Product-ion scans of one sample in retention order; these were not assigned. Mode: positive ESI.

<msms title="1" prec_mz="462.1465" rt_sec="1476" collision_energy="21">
<mass_to_charge>94.0626 180.9844 184.1596 223.2828 269.7416</mass_to_charge>
<abundance>92 92 100 86 95</abundance>
</msms>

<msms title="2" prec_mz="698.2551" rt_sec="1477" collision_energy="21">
<mass_to_charge>118.9178 133.9559 187.0432 221.0840 225.0430 239.0948 295.1031 299.0629 369.1219 393.9644 471.5132 496.1843 523.4464 698.2543</mass_to_charge>
<abundance>16 16 15 38 18 21 34 33 44 16 18 19 17 100</abundance>
</msms>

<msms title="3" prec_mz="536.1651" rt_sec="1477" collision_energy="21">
<mass_to_charge>59.9781 106.0542 176.0026 197.0987 203.0854 299.0619 536.1653</mass_to_charge>
<abundance>23 22 19 22 100 40 68</abundance>
</msms>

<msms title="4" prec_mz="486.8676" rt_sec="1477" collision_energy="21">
<mass_to_charge>58.9091 149.9048 158.9643 189.1123 203.0849 225.0234 315.9746 327.6779</mass_to_charge>
<abundance>17 19 27 18 100 17 18 21</abundance>
</msms>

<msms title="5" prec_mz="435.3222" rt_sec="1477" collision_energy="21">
<mass_to_charge>50.3727 56.7844 60.7677 63.3957 65.8330 93.0465 105.1020 105.2332 127.7590 140.0096 173.7169 279.4428</mass_to_charge>
<abundance>85 74 78 100 78 85 79 83 84 95 93 89</abundance>
</msms>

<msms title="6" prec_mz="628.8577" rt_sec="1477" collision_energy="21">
<mass_to_charge>102.0407 158.9642 356.9096 378.2048 380.3070</mass_to_charge>
<abundance>91 100 80 67 68</abundance>
</msms>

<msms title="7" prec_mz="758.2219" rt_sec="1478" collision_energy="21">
<mass_to_charge>85.9301 149.0448 167.0552 203.0854 216.7728 221.0840 225.0429 239.0951 281.0508 299.0614 305.8520 341.0179 355.0687 359.0280 395.1160 415.0370 429.0880 483.9128 503.1068 758.2211</mass_to_charge>
<abundance>2 9 3 17 2 9 6 5 13 25 2 8 13 14 2 13 12 2 10 100</abundance>
</msms>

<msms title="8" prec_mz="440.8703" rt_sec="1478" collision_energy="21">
<mass_to_charge>154.0753 180.2256 318.2875 409.9556</mass_to_charge>
<abundance>95 100 99 95</abundance>
</msms>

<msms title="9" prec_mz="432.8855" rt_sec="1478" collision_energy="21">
<mass_to_charge>90.0459 97.0468 107.9483 162.0894 208.9538</mass_to_charge>
<abundance>66 60 68 69 100</abundance>
</msms>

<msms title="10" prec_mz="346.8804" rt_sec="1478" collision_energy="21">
<mass_to_charge>50.3596 52.5612 56.6646 58.0168 58.1191 59.2853 65.2635 72.7696 73.8717 80.9479 97.3339 119.1947 164.4379 233.8172</mass_to_charge>
<abundance>53 46 45 47 43 48 51 49 59 100 50 47 49 45</abundance>
</msms>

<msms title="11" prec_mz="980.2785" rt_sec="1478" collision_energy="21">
<mass_to_charge>140.1384 140.1455 154.8507 189.2408 203.0859 245.1072 291.2222 326.2686 336.0060 561.4287 980.2711</mass_to_charge>
<abundance>23 18 19 22 100 18 21 19 20 19 24</abundance>
</msms>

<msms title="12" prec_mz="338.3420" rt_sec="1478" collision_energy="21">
<mass_to_charge>56.9553 145.0790 203.0851 338.3418</mass_to_charge>
<abundance>11 13 73 100</abundance>
</msms>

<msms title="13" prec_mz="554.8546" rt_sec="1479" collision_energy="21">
<mass_to_charge>74.0370 124.0850 375.8199 491.5530</mass_to_charge>
<abundance>89 100 90 96</abundance>
</msms>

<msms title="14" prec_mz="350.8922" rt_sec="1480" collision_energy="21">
<mass_to_charge>179.8278 217.1813 247.9993 306.7837 350.8926</mass_to_charge>
<abundance>60 60 58 65 100</abundance>
</msms>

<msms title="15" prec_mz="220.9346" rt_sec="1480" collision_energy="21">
<mass_to_charge>90.9767 193.1230 203.0860 220.9348</mass_to_charge>
<abundance>100 23 97 38</abundance>
</msms>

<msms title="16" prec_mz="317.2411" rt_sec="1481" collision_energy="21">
<mass_to_charge>57.9393 102.1277 148.9405 156.0976 296.2085</mass_to_charge>
<abundance>35 100 28 28 29</abundance>
</msms>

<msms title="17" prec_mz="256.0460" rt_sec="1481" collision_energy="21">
<mass_to_charge>181.8480 194.0092 202.0657 256.0456</mass_to_charge>
<abundance>6 56 11 100</abundance>
</msms>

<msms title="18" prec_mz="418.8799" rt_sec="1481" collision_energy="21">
<mass_to_charge>56.4085 57.6422 72.2825 79.9917 89.6934 90.6181 112.2726 202.0777 309.7977</mass_to_charge>
<abundance>21 19 22 19 20 19 21 100 20</abundance>
</msms>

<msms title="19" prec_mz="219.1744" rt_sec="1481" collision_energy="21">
<mass_to_charge>50.0511 119.8654 137.0620 150.1231 202.0778 219.1743</mass_to_charge>
<abundance>6 7 6 6 45 100</abundance>
</msms>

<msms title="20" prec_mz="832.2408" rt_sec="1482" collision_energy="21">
<mass_to_charge>202.0776 221.0847 239.0946 281.0513 299.0625 355.0701 359.0287 406.7349 415.0379 545.4562 576.6424 832.2408</mass_to_charge>
<abundance>35 14 9 11 17 73 10 6 9 7 6 100</abundance>
</msms>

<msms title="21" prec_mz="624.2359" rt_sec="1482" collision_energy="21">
<mass_to_charge>76.0709 149.0446 202.0774 203.0854 221.0848 225.0426 239.0955 286.0689 287.1960 295.1032 437.7708 481.7857 530.9597 621.1399 624.2379</mass_to_charge>
<abundance>16 19 100 24 22 19 28 18 17 23 17 16 22 18 52</abundance>
</msms>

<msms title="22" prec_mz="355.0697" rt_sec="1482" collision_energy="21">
<mass_to_charge>202.0776 207.9679 285.0101 355.0704</mass_to_charge>
<abundance>60 8 22 100</abundance>
</msms>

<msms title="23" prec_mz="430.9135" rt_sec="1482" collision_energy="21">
<mass_to_charge>98.9843 158.9644 168.1074 202.0778 242.9242 359.0283 415.7450 424.9036</mass_to_charge>
<abundance>18 34 12 100 13 19 14 13</abundance>
</msms>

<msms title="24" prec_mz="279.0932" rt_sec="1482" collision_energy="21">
<mass_to_charge>50.0504 53.0343 80.9479 139.0911 149.0233 159.1411 167.0342 202.0780 251.0701 279.0922</mass_to_charge>
<abundance>11 13 25 12 100 12 27 79 13 90</abundance>
</msms>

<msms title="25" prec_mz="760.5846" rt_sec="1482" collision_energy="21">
<mass_to_charge>149.0446 184.0734 202.0779 221.0849 239.0950 281.0513 282.0513 283.0495 299.0619 300.0626 301.0599 355.0683 357.0687 359.0283 360.0301 361.0288 415.0356 416.0383 417.0352 431.0854 505.1065 760.5839</mass_to_charge>
<abundance>32 93 100 22 29 37 19 21 63 27 17 25 20 26 17 19 19 22 24 26 21 51</abundance>
</msms>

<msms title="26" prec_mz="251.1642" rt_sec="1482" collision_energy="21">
<mass_to_charge>55.9928 98.9842 121.0199 202.0776 251.1644</mass_to_charge>
<abundance>13 13 13 100 88</abundance>
</msms>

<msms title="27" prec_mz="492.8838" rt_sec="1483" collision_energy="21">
<mass_to_charge>52.9586 102.1277 158.9639 220.9352 294.8460 330.8986 356.9107 473.5423 492.8840</mass_to_charge>
<abundance>17 100 88 19 18 18 20 19 25</abundance>
</msms>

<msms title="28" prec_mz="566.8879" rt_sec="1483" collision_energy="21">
<mass_to_charge>86.0092 125.1208 136.9895 202.0663 202.0772 203.0857 262.1988 497.7317</mass_to_charge>
<abundance>18 15 17 16 100 16 15 18</abundance>
</msms>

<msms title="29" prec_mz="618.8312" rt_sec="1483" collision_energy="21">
<mass_to_charge>80.8886 80.9478 187.0106 198.0844 202.0779 395.8904 538.4819 557.9080 587.6478</mass_to_charge>
<abundance>13 19 14 15 100 16 16 15 14</abundance>
</msms>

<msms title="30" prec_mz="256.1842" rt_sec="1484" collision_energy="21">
<mass_to_charge>64.8818 194.0092 203.0850 221.2028 243.9576 256.1841</mass_to_charge>
<abundance>1 13 12 2 2 100</abundance>
</msms>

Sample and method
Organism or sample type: Homo sapiens; human cytomegalovirus
MS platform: Thermo Orbitrap Exploris 240
Sample: time: 72 hours post infection; strain: primary human foreskin fibroblasts (HFF); method: positive mode, reversed phase C18; treatment: HCMV infection with vehicle (water); material: cultured primary fibroblast cells; sample source: Primary human fibroblast cells (HFF)
Dataset: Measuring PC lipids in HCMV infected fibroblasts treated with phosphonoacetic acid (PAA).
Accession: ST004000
